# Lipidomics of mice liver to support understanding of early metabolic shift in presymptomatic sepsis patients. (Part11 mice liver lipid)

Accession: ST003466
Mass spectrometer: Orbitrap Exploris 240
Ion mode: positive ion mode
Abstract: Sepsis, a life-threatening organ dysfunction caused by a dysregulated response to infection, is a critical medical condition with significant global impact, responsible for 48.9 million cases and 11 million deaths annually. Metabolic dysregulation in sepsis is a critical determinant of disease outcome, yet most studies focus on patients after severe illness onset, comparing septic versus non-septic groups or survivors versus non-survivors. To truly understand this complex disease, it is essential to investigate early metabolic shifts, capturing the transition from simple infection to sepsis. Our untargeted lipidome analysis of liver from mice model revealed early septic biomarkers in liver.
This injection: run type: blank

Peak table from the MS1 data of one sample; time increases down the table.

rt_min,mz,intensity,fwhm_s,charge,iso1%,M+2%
8.00,837.612,4.7e4,16,-,-,-
8.00,683.513,4.6e4,9,-,-,-
8.03,739.887,5.7e4,13,-,-,-
8.03,662.833,4.9e4,18,-,-,-
8.04,952.301,1.2e5,7,1,73,52
8.04,980.333,5.4e4,10,1,94,78
8.04,772.067,4.9e4,5,-,-,-
8.05,681.845,6.3e4,7,-,-,-
8.07,774.563,5.0e4,19,-,-,-
8.07,830.440,4.7e4,7,-,-,-
8.08,720.873,7.0e4,17,-,-,-
8.08,735.253,5.5e4,3,-,-,-
8.09,813.429,7.5e4,6,-,-,-
8.09,662.497,6.6e4,15,-,-,-
8.09,682.179,6.1e4,32,-,-,-
8.09,779.576,5.9e4,24,-,-,-
8.09,477.301,5.5e4,78,-,-,-
8.10,788.913,7.3e4,10,-,-,-
8.10,864.642,6.3e4,16,-,-,-
8.10,813.594,5.9e4,17,-,-,-
8.10,849.884,5.7e4,20,-,-,-
8.10,499.816,5.3e4,43,-,-,-
8.10,402.902,5.1e4,94,-,-,-
8.11,796.582,7.1e4,4,-,-,-
8.11,695.522,7.0e4,15,-,-,-
8.11,897.667,6.7e4,12,-,-,-
8.11,585.443,6.4e4,8,-,-,-
8.11,601.374,5.3e4,40,-,-,-
8.11,721.206,5.2e4,21,-,-,-
8.11,701.193,4.8e4,38,-,-,-
8.12,772.399,6.6e4,5,-,-,-
8.12,864.394,6.4e4,19,-,-,-
8.12,779.245,6.0e4,9,-,-,-
8.12,1034.678,6.0e4,44,-,-,-
8.12,714.527,5.9e4,7,-,-,-
8.12,837.947,5.0e4,6,-,-,-
8.12,803.920,4.6e4,16,-,-,-
8.14,749.548,7.3e4,23,-,-,-
8.14,735.110,7.2e4,7,-,-,-
8.14,820.601,5.8e4,19,2,118,-
8.14,798.263,5.4e4,5,-,-,-
8.15,203.081,8.7e4,10,-,-,-
8.15,838.568,7.3e4,7,-,-,-
8.15,843.582,7.2e4,9,-,-,-
8.15,735.538,7.0e4,7,2,75,-
8.15,745.547,6.8e4,13,-,-,-
8.15,818.595,6.1e4,5,-,-,-
8.15,716.521,6.0e4,13,-,-,-
8.15,764.561,5.8e4,5,-,-,-
8.15,759.900,5.7e4,17,-,-,-
8.15,579.362,5.5e4,16,-,-,-
8.15,675.418,4.9e4,4,-,-,-
8.15,817.610,4.8e4,11,-,-,-
8.15,636.479,4.8e4,60,-,-,-
8.16,813.761,7.3e4,6,-,-,-
8.16,743.545,6.7e4,24,-,-,-
8.16,792.570,6.7e4,8,-,-,-
8.16,595.372,5.6e4,26,-,-,-
8.16,662.831,5.5e4,6,-,-,-
8.16,284.938,5.2e4,18,-,-,-
8.16,372.184,4.8e4,21,-,-,-
8.16,740.882,4.7e4,7,-,-,-
8.16,535.837,4.7e4,24,-,-,-
8.17,300.916,7.5e4,13,-,-,-
8.17,730.534,5.0e4,37,-,-,-
8.17,529.414,4.7e4,13,-,-,-
8.17,500.321,4.6e4,28,-,-,-
8.18,837.566,1.4e5,10,-,-,-
8.18,203.086,1.1e5,17,-,-,-
8.18,905.553,9.9e4,9,-,-,-
8.18,720.537,6.9e4,18,-,-,-
8.18,396.284,6.3e4,7,-,-,-
8.18,464.873,5.2e4,38,-,-,-
8.18,710.394,4.7e4,40,-,-,-
8.19,695.021,6.3e4,21,-,-,-
8.19,557.850,4.7e4,11,-,-,-
8.20,681.845,6.0e4,5,-,-,-
8.20,803.589,5.6e4,4,-,-,-
8.21,781.581,7.4e4,26,-,-,-
8.21,791.571,7.3e4,8,-,-,-
8.21,687.507,6.2e4,10,-,-,-
8.21,251.001,4.8e4,64,-,-,-
8.21,1146.848,4.6e4,4,-,-,-
8.22,789.577,6.6e4,28,-,-,-
8.22,735.253,5.0e4,7,-,-,-
8.22,736.541,4.9e4,9,-,-,-
8.24,764.561,4.8e4,15,-,-,-
8.24,491.810,4.6e4,6,-,-,-
8.31,781.742,4.8e4,9,-,-,-
8.33,774.564,6.4e4,11,-,-,-
8.37,798.592,4.6e4,49,-,-,-
8.44,788.233,4.8e4,8,-,-,-
8.50,879.156,5.8e4,27,-,-,-
8.50,798.753,4.9e4,9,-,-,-
8.58,878.905,5.8e4,27,-,-,-
8.70,817.609,4.6e4,39,-,-,-
8.73,751.693,4.9e4,5,-,-,-
8.74,609.881,4.6e4,36,-,-,-
8.77,712.570,6.4e4,8,-,-,-
8.77,733.548,4.7e4,16,-,-,-
